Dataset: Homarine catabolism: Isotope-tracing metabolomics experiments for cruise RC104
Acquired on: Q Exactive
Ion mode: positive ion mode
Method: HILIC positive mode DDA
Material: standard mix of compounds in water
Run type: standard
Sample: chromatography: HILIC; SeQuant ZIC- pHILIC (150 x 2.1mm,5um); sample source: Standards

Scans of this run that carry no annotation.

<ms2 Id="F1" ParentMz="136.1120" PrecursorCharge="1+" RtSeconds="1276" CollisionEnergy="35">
<mz>121.0886 136.1121</mz>
<intensity>2 100</intensity>
</ms2>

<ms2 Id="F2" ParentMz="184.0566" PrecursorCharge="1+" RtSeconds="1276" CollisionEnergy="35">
<mz>55.9819 60.9584 100.0248 113.1076 117.0511 118.0351 119.9874 119.9949 120.0145 120.0326 135.0615 135.9997 136.0455 136.9963 137.9973 138.0429 140.0668 141.0511 143.0302 143.0484 153.0093 154.0101 155.0068 156.0078 160.0125 160.9234 161.0133 161.0407 161.0587 166.0463 178.0231 178.9338 179.0239 179.0512 179.0695 184.0570</mz>
<intensity>3 3 12 4 51 38 9 4 3 7 45 4 41 35 96 7 6 4 28 20 4 6 39 100 7 7 33 86 20 3 13 7 52 26 8 7</intensity>
</ms2>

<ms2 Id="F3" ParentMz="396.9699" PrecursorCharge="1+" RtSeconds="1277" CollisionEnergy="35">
<mz>70.0747 73.0511 175.0287 191.2023 192.9899 210.9998 216.0046 234.0156 239.0213 244.1446 257.0013 332.3907 370.8958 381.2881</mz>
<intensity>18 22 22 20 100 60 98 54 26 22 19 20 26 25</intensity>
</ms2>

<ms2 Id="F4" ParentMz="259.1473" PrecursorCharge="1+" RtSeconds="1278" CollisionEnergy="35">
<mz>63.9582 76.8998 112.8410 127.0926 129.0545 182.7812 189.1116 191.9572 192.0025 194.9502 209.9673 212.9618 212.9762 212.9884 217.1585 220.0719 235.9919 236.0047 242.1581 250.9436 253.9675 256.8827</mz>
<intensity>10 11 11 11 11 12 11 16 12 12 25 17 87 41 22 43 100 37 13 11 17 11</intensity>
</ms2>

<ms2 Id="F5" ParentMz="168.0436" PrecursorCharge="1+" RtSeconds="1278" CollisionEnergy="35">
<mz>60.0121 78.0224 84.0120 100.0248 101.0257 102.0223 104.0016 118.0351 119.0358 120.0326 122.0119 125.0380 127.0174 140.0222 143.0484 144.0312 145.0277 163.0381 168.0437</mz>
<intensity>2 3 8 2 4 78 4 2 2 64 27 6 4 13 5 3 100 34 10</intensity>
</ms2>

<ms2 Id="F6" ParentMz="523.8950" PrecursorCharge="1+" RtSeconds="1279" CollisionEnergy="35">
<mz>110.8537 111.0378 131.0442 165.8984 227.0100 228.1636 272.9615 412.9993 420.3504 486.4674</mz>
<intensity>25 22 23 24 26 26 100 23 28 28</intensity>
</ms2>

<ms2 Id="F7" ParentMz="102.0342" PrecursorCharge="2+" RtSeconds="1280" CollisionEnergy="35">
<mz>52.6806 53.1256 56.9656 57.0706 58.0658 59.0611 60.0564 60.9584 64.2318 67.5106 68.9710 69.8882 70.0132 73.6692 74.0607 74.0971 76.2928 76.3029 76.5159 78.9688 78.9976 79.0185 84.0449 86.1217 88.0237 90.5263 94.2835 94.3084 97.0081 99.5316 120.0238 120.0326 130.6233 166.5622 176.9564 185.2037</mz>
<intensity>2 3 46 3 6 5 3 100 3 23 3 3 9 3 16 14 3 3 9 5 4 58 4 3 31 8 2 2 61 4 9 5 3 3 3 3</intensity>
</ms2>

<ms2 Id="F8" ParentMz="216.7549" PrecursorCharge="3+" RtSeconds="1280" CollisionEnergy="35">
<mz>57.0707 57.5667 64.7148 73.2072 73.3019 80.9185 95.0495 96.0529 96.3120 96.5119 98.5203 105.0450 106.0482 111.0444 129.0548 142.9963 143.9995 154.9375 155.0700 160.0226 161.0260 170.9757 173.0806 193.9615 193.9904 208.9668 212.0005 220.6470 235.0167 252.9768 256.8203 258.5323 265.4720 368.6761 444.1204 448.8574</mz>
<intensity>19 12 11 12 11 13 36 45 14 11 11 15 14 18 12 61 100 12 49 70 100 17 50 14 97 35 55 11 26 11 11 11 10 11 13 12</intensity>
</ms2>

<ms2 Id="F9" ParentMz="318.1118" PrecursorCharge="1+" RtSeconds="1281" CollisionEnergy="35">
<mz>128.0556 146.0660 201.0063 219.0170 230.0330 248.0435 254.0330 268.0484 270.0643 272.0436 272.0797 277.0860 286.0589 288.0746 290.0902 295.0957 313.1063 318.1115</mz>
<intensity>3 2 7 9 13 42 28 9 18 13 16 4 6 16 71 69 100 13</intensity>
</ms2>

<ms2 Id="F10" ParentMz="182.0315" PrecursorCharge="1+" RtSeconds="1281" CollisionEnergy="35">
<mz>56.9656 95.0608 99.9710 117.9814 117.9888 118.0353 134.9989 135.9917 135.9996 136.0454 138.1025 141.0508 153.0094 154.0101 158.0147 158.9229 159.0077 159.0155 159.0614 176.0254 176.9334 177.0262 177.0716 182.0316</mz>
<intensity>5 7 25 26 6 5 20 33 84 5 4 14 19 100 3 3 5 35 19 6 3 50 4 2</intensity>
</ms2>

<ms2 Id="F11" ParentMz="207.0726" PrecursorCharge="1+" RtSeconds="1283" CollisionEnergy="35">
<mz>58.9544 73.0657 100.0247 118.0350 143.0301 160.0609 161.0407 166.0461 179.0063</mz>
<intensity>8 8 35 23 100 10 34 22 12</intensity>
</ms2>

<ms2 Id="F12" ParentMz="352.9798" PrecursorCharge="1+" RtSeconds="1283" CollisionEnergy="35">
<mz>50.0663 58.0186 85.0428 139.1075 192.9893 210.9998 213.2334 216.0051 234.0156 239.0208 269.9372</mz>
<intensity>9 14 10 11 94 100 10 88 67 29 14</intensity>
</ms2>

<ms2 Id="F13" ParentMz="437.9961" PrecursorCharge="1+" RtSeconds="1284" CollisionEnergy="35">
<mz>145.8381 145.8712 146.9804 147.0686 169.0751 205.0909 216.8262 241.1103 264.1836 273.0543 274.9597 277.1857 288.7974</mz>
<intensity>11 11 13 11 16 15 100 16 14 17 71 13 14</intensity>
</ms2>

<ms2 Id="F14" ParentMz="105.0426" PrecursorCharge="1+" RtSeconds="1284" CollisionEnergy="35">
<mz>84.9979</mz>
<intensity>100</intensity>
</ms2>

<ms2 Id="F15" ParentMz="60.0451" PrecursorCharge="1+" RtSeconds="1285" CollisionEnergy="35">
<mz>60.0451 60.0645</mz>
<intensity>100 33</intensity>
</ms2>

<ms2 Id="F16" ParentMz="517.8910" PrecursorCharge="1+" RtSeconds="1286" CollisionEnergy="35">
<mz>77.0870 85.0223 90.0822 91.9490 99.9791 112.9124 113.0478 120.0290 135.8927 218.8502</mz>
<intensity>24 20 19 22 18 19 19 21 21 100</intensity>
</ms2>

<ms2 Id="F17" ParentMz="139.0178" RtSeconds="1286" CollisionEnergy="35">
<mz>56.9656 95.0594 95.0803 97.9918 103.9557 111.9900 116.0022 134.0127</mz>
<intensity>100 9 9 30 9 9 26 24</intensity>
</ms2>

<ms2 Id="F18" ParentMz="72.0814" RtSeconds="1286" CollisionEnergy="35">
<mz>55.0550 57.0581 72.0814</mz>
<intensity>12 4 100</intensity>
</ms2>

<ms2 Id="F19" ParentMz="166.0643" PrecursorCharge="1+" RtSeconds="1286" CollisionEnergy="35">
<mz>58.0145 82.0144 84.0119 100.0247 102.0040 102.0223 118.0351 120.0144 120.0326 123.0405 125.0198 125.0380 138.0248 138.0429 143.0301 143.0482 161.0407 161.0588</mz>
<intensity>2 23 9 79 10 55 38 29 38 2 6 5 8 7 100 16 28 9</intensity>
</ms2>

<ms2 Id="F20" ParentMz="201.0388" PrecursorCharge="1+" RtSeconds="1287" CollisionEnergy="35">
<mz>57.0706 57.9008 62.0356 81.0677 118.9864 131.0021 134.0149 134.9990 136.9587 136.9964 152.9742 153.0096 154.9693 154.9982 155.0070 158.0150 160.0123 172.9801 172.9963 173.0083 176.0254 177.9855 178.0045 178.0142 178.0231 183.0285 195.9879 201.0394</mz>
<intensity>5 4 4 4 5 4 5 15 20 60 9 16 40 47 61 11 56 12 8 8 12 6 30 33 100 7 7 10</intensity>
</ms2>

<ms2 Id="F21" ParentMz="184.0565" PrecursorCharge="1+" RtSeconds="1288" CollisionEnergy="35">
<mz>79.9429 100.0248 101.9846 111.0077 117.0511 118.0352 119.9875 120.0145 120.0327 134.9994 135.0616 135.9999 136.0456 136.9964 137.9973 138.0431 140.0673 140.0939 143.0302 143.0483 153.0096 154.0104 155.0069 156.0078 159.0158 160.0122 160.9238 161.0134 161.0408 161.0592 178.0234 178.9338 179.0238 179.0513 179.0695 184.0571</mz>
<intensity>3 11 3 3 52 36 5 5 4 3 41 4 34 33 85 6 4 3 19 11 4 8 43 100 3 5 6 32 73 18 9 6 50 27 4 9</intensity>
</ms2>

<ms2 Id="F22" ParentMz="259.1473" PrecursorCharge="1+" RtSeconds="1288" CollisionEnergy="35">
<mz>64.9366 64.9881 64.9900 83.8651 93.9500 112.8918 148.9133 157.8791 173.9927 178.9422 192.0029 194.9783 198.8442 209.9678 212.9619 212.9763 212.9886 217.1591 217.9938 230.9330 230.9994 235.9924 236.0049 253.9798</mz>
<intensity>11 11 13 14 11 12 13 12 21 11 15 13 11 21 24 100 65 15 18 15 17 86 39 21</intensity>
</ms2>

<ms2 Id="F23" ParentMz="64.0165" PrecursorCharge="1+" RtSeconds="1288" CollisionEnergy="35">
<mz>51.9170 52.0465 54.5807 59.7094</mz>
<intensity>88 80 88 100</intensity>
</ms2>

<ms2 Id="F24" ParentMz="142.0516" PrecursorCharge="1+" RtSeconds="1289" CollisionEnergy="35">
<mz>79.9975 101.0253 111.9707 119.0359 129.0768 135.0782 136.9965</mz>
<intensity>8 13 8 12 10 10 100</intensity>
</ms2>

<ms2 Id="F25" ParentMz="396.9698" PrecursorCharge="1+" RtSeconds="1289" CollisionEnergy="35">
<mz>64.8881 116.9394 192.9896 193.8367 210.9997 216.0054 234.0165 239.0206 308.0209 326.8859 331.2160 370.8974</mz>
<intensity>21 21 81 26 46 100 62 26 23 21 24 32</intensity>
</ms2>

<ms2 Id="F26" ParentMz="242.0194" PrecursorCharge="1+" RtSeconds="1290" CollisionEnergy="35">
<mz>70.0984 100.8565 114.8530 125.9048 133.9669 150.9762 151.9773 174.9935 177.9770 189.1011 194.9868 195.9877 200.9561 210.9639 212.9975 213.9983 218.0034 218.9664 219.0039 236.0131 236.9682 237.0146 242.0205</mz>
<intensity>4 4 4 4 5 5 15 6 5 4 21 100 4 7 17 99 9 35 41 7 8 39 6</intensity>
</ms2>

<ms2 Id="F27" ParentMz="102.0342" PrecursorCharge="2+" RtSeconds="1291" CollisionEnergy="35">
<mz>50.4749 52.2905 56.9656 57.0705 58.0659 60.5545 60.9584 67.5106 70.0131 73.1408 73.8195 73.8222 74.0606 74.0971 76.5157 78.9688 79.0185 83.9854 84.0450 88.0237 89.3979 90.5264 97.0080 99.5317 99.7473 117.7955 120.0239 120.0327 171.8040</mz>
<intensity>3 3 46 2 6 3 100 17 3 3 3 3 15 15 10 3 42 3 6 38 3 9 60 5 3 3 14 7 3</intensity>
</ms2>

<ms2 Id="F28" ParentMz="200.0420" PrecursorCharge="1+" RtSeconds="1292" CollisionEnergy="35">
<mz>51.9265 74.0971 84.9662 89.0332 99.9711 103.9887 117.9816 131.9087 132.9660 134.0127 134.9633 134.9991 135.9918 135.9998 150.9764 151.9769 152.9741 153.0095 154.0102 158.0150 159.0157 159.0615 168.9872 176.0254 176.9803 177.0263 182.0317 194.9867 200.0422</mz>
<intensity>3 5 4 3 6 3 5 4 9 7 6 9 8 52 22 4 13 11 47 6 55 5 4 9 6 100 10 27 11</intensity>
</ms2>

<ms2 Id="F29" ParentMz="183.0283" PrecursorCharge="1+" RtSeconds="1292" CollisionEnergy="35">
<mz>110.0716 118.9861 134.9988 135.9997 136.9963 153.0092 154.0101 155.0068 160.0122 160.0623 178.0227 183.0283</mz>
<intensity>2 4 3 4 82 4 5 100 31 2 48 3</intensity>
</ms2>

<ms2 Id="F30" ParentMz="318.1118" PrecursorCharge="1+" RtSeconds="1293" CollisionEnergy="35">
<mz>128.0558 146.0660 201.0063 219.0172 230.0332 248.0436 254.0329 268.0483 270.0641 272.0435 272.0795 277.0858 286.0596 288.0745 290.0903 293.0800 295.0957 313.1062 318.1118</mz>
<intensity>3 3 9 10 15 45 23 8 21 15 19 3 5 17 81 3 79 100 16</intensity>
</ms2>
